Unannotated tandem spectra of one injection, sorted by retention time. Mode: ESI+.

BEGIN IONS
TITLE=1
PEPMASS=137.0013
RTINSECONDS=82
116.006 100
106.998 50
97.994 19
109.012 9
117.040 7
119.006 7
125.011 6
107.987 6
116.933 6
134.976 6
END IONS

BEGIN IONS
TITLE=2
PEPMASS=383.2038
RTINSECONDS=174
383.204 100
381.188 41
223.092 13
337.164 13
365.192 9
307.155 8
195.096 8
221.077 8
306.033 6
366.194 6
END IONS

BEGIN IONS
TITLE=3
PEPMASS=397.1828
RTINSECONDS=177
397.181 100
351.139 21
395.166 12
195.099 12
352.143 10
235.096 10
221.099 9
323.140 9
237.072 9
365.192 8
END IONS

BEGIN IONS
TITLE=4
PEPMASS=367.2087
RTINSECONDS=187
367.209 100
365.193 62
207.099 22
321.167 14
319.150 13
281.133 11
347.184 9
277.137 8
221.114 8
348.185 7
END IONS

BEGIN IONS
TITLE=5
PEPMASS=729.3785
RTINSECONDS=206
387.173 100
229.081 53
365.191 38
388.176 23
389.189 22
729.377 20
293.101 18
207.099 17
369.167 17
283.125 16
END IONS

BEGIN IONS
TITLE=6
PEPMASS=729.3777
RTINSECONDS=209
387.176 100
389.190 40
365.194 35
390.261 34
341.131 30
388.177 30
207.099 23
243.102 23
191.065 18
229.081 18
END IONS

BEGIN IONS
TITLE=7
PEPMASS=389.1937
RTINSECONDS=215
343.151 100
191.067 93
231.101 58
245.114 54
389.195 45
285.145 29
227.103 26
205.083 24
325.144 24
344.152 16
END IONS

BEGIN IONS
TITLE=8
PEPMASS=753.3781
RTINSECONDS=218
389.191 100
411.177 45
231.098 26
412.183 22
365.191 21
405.161 18
151.045 15
390.199 14
407.204 14
230.087 14
END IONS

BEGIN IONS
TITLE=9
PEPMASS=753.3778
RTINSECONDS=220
389.192 100
411.176 35
390.193 23
343.155 19
191.065 16
231.095 16
205.080 14
282.117 12
289.023 12
211.058 12
END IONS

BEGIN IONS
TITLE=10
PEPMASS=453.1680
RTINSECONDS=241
453.166 100
240.922 9
251.212 8
411.115 8
235.070 7
382.253 7
227.032 7
240.999 7
239.097 6
251.158 6
END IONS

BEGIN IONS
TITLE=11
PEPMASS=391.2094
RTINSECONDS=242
191.068 100
235.129 28
245.113 25
247.129 24
303.122 23
391.206 18
151.036 16
355.192 10
135.038 10
263.088 9
END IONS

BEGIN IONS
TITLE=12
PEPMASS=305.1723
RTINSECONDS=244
245.115 100
305.171 32
205.083 24
204.109 19
207.099 19
119.088 16
147.081 16
259.127 15
179.066 14
133.062 13
END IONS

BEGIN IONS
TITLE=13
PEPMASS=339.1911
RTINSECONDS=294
339.191 100
323.199 14
105.079 13
320.898 9
337.101 9
276.106 9
155.103 8
263.159 8
265.129 8
268.950 8
END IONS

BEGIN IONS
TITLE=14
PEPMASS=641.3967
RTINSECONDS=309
333.203 100
246.161 42
355.187 33
331.184 30
334.206 21
287.162 16
313.172 15
315.188 14
549.118 11
231.105 11
END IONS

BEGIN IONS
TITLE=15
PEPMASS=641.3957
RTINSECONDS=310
333.203 100
355.187 39
246.158 34
334.206 21
287.159 13
207.097 13
268.138 12
331.186 11
315.188 10
329.165 9
END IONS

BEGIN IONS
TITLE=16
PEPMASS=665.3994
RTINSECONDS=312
355.267 100
356.268 31
145.058 13
229.133 12
267.194 11
268.199 11
663.525 10
337.253 10
227.151 9
104.011 8
END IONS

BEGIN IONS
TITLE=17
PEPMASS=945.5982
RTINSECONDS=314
349.246 100
331.231 66
635.521 46
211.112 36
229.125 36
367.260 32
279.188 31
365.246 30
297.202 27
251.149 26
END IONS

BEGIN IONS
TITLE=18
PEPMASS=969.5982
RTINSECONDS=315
349.247 100
331.231 71
291.192 41
350.249 38
367.260 37
309.207 34
279.187 26
659.533 20
297.205 19
355.261 19
END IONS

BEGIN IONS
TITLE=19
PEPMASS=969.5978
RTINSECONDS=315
349.168 100
331.158 64
367.178 31
350.170 26
291.126 24
641.371 20
659.381 19
309.136 16
503.267 16
355.185 15
END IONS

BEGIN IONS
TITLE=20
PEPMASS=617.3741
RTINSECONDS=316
333.203 100
309.205 69
207.098 36
315.191 24
287.160 15
247.130 13
334.208 13
310.208 12
331.160 8
133.059 7
END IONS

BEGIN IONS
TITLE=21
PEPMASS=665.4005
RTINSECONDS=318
355.266 100
337.251 40
229.132 34
357.282 26
356.270 16
338.253 11
311.233 10
257.168 9
251.155 7
309.211 6
END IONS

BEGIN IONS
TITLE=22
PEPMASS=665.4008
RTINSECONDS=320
355.266 100
337.249 59
357.281 50
356.270 24
229.132 16
358.289 14
333.278 13
338.255 11
257.168 10
297.207 6
END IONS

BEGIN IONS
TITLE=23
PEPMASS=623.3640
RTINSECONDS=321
315.264 100
333.277 76
334.283 45
316.266 44
207.145 38
309.273 36
317.277 26
310.273 24
206.176 22
349.247 17
END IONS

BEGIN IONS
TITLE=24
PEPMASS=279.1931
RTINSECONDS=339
279.193 100
277.214 11
109.100 4
135.116 4
123.116 4
149.132 4
121.097 4
277.177 3
209.155 3
259.202 2
END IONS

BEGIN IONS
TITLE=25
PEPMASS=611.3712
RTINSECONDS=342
357.203 100
301.175 69
279.191 58
280.194 33
231.094 31
355.165 26
609.302 17
302.178 16
339.193 14
609.406 14
END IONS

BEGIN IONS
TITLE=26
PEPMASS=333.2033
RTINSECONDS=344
333.201 100
207.098 97
247.133 71
246.159 66
315.192 37
287.163 32
209.111 25
206.123 19
219.134 18
207.131 18
END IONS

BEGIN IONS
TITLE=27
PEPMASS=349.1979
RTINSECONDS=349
349.197 100
347.219 16
207.098 10
347.257 9
301.174 7
331.158 7
308.795 7
97.070 6
169.015 6
197.130 6
END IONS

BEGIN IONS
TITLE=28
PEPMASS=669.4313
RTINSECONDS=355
357.203 100
335.219 63
206.125 34
336.221 21
358.203 19
339.189 13
228.107 13
359.223 12
317.208 12
264.131 11
END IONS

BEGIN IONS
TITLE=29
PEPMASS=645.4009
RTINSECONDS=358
335.219 100
247.129 31
317.206 27
207.100 15
336.220 10
333.201 10
248.133 6
195.097 5
351.190 5
264.137 5
END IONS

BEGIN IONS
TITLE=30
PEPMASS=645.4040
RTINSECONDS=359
335.219 100
247.130 52
207.099 33
317.209 27
336.221 19
333.203 12
248.133 9
246.123 8
175.109 7
318.209 5
END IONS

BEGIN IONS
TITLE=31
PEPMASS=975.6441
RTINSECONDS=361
351.182 100
369.191 76
333.175 67
505.279 58
229.075 53
545.315 43
645.400 38
247.082 37
352.190 33
211.064 32
END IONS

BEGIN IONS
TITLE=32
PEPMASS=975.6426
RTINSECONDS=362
351.184 100
333.174 65
663.419 58
505.286 52
369.193 45
334.180 37
229.076 37
241.078 29
664.420 22
269.101 21
END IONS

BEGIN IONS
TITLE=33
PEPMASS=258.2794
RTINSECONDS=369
258.278 100
256.302 28
256.270 11
207.181 10
95.086 9
215.068 9
137.096 9
97.106 8
149.130 8
219.102 8
END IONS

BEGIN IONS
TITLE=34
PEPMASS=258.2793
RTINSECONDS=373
258.280 100
256.295 32
189.166 14
256.261 10
109.101 8
97.110 7
214.114 7
248.922 7
113.133 7
143.105 7
END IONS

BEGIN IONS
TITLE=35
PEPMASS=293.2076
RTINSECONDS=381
293.209 100
277.214 26
225.121 7
291.190 7
291.151 7
171.098 7
229.966 6
210.186 6
273.181 6
135.117 6
END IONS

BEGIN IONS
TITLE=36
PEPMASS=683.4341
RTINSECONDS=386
683.435 100
178.057 5
295.135 4
382.173 4
292.226 4
304.131 4
181.988 4
204.105 4
498.117 4
597.329 4
END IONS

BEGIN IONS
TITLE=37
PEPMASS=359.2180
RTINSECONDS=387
191.067 100
359.216 26
235.132 22
341.205 21
231.099 16
236.137 15
230.123 14
257.115 14
216.109 14
191.170 13
END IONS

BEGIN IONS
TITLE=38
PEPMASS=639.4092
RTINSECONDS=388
639.405 100
553.294 3
375.193 3
353.342 2
505.057 2
584.463 2
389.224 2
398.152 2
301.225 2
195.096 2
END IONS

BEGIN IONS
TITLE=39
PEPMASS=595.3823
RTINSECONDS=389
595.382 100
158.969 5
469.244 4
456.155 4
453.202 4
473.317 4
227.032 4
303.145 4
442.817 4
592.341 4
END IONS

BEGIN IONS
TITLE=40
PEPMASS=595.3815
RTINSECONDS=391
595.380 100
155.071 3
119.086 2
249.162 2
200.107 2
259.106 2
383.192 2
509.267 2
225.042 2
339.198 2
END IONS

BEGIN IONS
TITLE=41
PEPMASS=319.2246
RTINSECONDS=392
319.222 100
303.230 26
317.209 25
301.221 19
304.237 15
105.067 13
107.087 13
121.064 11
283.206 10
147.118 9
END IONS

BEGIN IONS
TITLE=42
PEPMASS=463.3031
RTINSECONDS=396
463.303 100
203.991 11
431.928 10
401.938 10
201.993 9
403.929 8
200.946 6
262.018 6
264.015 6
377.193 5
END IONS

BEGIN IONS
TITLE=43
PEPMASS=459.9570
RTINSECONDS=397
429.924 100
399.931 99
198.947 81
401.937 75
264.014 73
203.990 63
262.017 57
431.923 57
427.928 54
200.945 44
END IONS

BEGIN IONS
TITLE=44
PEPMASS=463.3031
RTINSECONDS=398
463.303 100
429.929 16
431.927 16
403.931 14
198.949 14
264.014 12
262.017 11
203.991 11
200.942 10
401.934 7
END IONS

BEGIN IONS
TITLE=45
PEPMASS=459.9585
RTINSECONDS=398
401.934 100
262.015 85
427.927 76
203.992 73
431.925 71
201.995 68
459.957 67
198.948 58
399.938 57
337.161 47
END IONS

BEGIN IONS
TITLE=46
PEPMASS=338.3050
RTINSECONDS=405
338.304 100
224.200 27
226.215 18
242.210 15
235.131 15
240.195 11
207.096 10
243.279 8
303.058 7
149.109 7
END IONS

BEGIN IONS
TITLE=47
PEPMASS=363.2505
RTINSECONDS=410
363.248 100
143.083 13
361.233 13
275.131 8
234.156 7
301.892 7
249.157 6
344.290 6
338.898 6
320.099 6
END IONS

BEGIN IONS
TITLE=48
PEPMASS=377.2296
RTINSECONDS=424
377.230 100
248.162 38
267.204 10
279.154 9
290.901 7
135.055 7
311.211 6
185.051 6
206.154 6
129.070 6
END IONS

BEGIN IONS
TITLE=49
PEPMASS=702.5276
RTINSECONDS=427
377.229 100
348.285 53
378.229 24
349.283 21
225.084 9
424.462 8
430.924 8
360.293 7
133.979 7
289.147 7
END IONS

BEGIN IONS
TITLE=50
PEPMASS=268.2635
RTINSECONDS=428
268.263 100
170.155 9
184.169 7
219.134 7
88.898 7
144.164 7
192.072 7
207.889 7
198.186 6
208.125 6
END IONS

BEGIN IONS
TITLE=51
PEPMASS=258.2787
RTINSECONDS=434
258.278 100
234.941 11
256.296 9
103.056 9
245.117 9
156.878 7
220.152 7
246.928 7
215.105 6
256.265 6
END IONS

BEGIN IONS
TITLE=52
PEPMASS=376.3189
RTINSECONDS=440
376.319 100
310.098 5
326.836 5
236.137 5
173.154 4
357.684 4
179.038 4
374.297 4
248.155 4
374.257 4
END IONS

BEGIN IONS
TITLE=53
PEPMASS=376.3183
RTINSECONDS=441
376.318 100
329.157 5
135.059 5
281.890 4
325.858 4
374.203 4
129.051 4
302.044 4
309.177 4
231.093 4
END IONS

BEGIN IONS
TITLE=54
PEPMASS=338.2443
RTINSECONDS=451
338.246 100
235.128 29
292.903 10
321.315 9
193.116 9
319.223 9
336.323 8
324.161 7
110.041 7
170.153 7
END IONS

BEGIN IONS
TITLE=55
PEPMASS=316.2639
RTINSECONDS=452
316.264 100
105.069 18
122.097 13
296.049 9
103.054 8
237.886 8
190.132 7
137.135 7
261.199 7
155.106 6
END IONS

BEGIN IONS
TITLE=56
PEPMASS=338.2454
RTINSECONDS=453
338.245 100
235.130 11
319.299 7
156.983 3
228.221 3
307.178 3
211.124 3
234.127 3
194.121 3
180.840 2
END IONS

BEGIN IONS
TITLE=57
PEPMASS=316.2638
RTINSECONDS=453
316.262 100
105.070 15
190.122 11
122.096 8
148.074 8
314.345 5
132.053 5
103.054 4
232.171 4
130.064 4
END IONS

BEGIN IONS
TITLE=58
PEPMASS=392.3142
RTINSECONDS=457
262.178 100
392.313 63
374.302 11
263.181 9
192.134 6
250.182 5
375.309 4
END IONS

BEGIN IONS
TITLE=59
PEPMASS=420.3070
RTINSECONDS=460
420.309 100
350.897 13
183.891 11
376.922 9
308.908 9
351.907 9
144.059 8
250.106 8
304.258 8
319.936 8
END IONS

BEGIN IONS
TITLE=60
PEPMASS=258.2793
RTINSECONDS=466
258.278 100
256.266 18
240.200 11
254.116 10
218.925 9
188.983 9
207.786 9
233.112 9
205.180 8
198.925 7
END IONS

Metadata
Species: Cyanobacteria
Instrument: maXis
Preparation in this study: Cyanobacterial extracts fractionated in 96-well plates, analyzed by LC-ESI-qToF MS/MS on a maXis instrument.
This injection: method: LC-ESI-qToF MS/MS, maXis
Project: Cyanobacteria
MassIVE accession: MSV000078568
